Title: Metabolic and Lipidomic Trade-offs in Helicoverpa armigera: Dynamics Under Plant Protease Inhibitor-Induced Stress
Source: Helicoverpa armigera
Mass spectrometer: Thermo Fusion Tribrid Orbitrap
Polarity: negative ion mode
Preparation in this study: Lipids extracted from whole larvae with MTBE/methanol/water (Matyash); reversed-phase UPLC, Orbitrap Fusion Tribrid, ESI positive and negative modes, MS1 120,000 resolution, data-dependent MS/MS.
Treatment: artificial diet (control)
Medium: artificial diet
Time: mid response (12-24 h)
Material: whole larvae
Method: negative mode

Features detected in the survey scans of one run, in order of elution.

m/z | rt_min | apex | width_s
1102.543 | 12.29 | 3.3e4 | 25
293.213 | 12.29 | 3.2e4 | 46
906.547 | 12.29 | 3.1e4 | 16
1159.722 | 12.29 | 2.9e4 | 48
851.621 | 12.29 | 2.8e4 | 14
955.600 | 12.29 | 2.7e4 | 21
910.625 | 12.29 | 2.1e4 | 16
859.724 | 12.29 | 1.7e4 | 16
678.569 | 12.29 | 1.7e4 | 14
882.624 | 12.29 | 1.7e4 | 25
1008.540 | 12.29 | 1.5e4 | 21
725.612 | 12.29 | 1.2e4 | 21
980.563 | 12.29 | 1.2e4 | 27
865.578 | 12.29 | 1.0e4 | 14
717.594 | 12.32 | 3.3e4 | 14
894.549 | 12.32 | 2.2e4 | 28
954.568 | 12.32 | 2.2e4 | 23
809.595 | 12.32 | 1.8e4 | 18
876.536 | 12.32 | 1.6e4 | 14
1170.531 | 12.32 | 1.3e4 | 25
864.536 | 12.38 | 9.8e4 | 30
602.530 | 12.38 | 6.6e4 | 16
858.605 | 12.38 | 5.8e4 | 14
899.611 | 12.38 | 5.7e4 | 14
810.564 | 12.38 | 3.8e4 | 14
956.541 | 12.38 | 2.7e4 | 41
1000.739 | 12.38 | 2.5e4 | 16
779.584 | 12.38 | 2.4e4 | 30
688.566 | 12.38 | 2.2e4 | 20
632.541 | 12.38 | 2.2e4 | 14
1103.547 | 12.38 | 1.9e4 | 28
826.645 | 12.38 | 1.7e4 | 11
967.600 | 12.38 | 1.6e4 | 14
955.726 | 12.38 | 1.5e4 | 34
1024.528 | 12.38 | 1.3e4 | 28
767.586 | 12.38 | 1.3e4 | 23
992.585 | 12.38 | 1.2e4 | 32
596.564 | 12.38 | 1.2e4 | 12
814.645 | 12.38 | 1.1e4 | 12
734.557 | 12.41 | 3.1e4 | 16
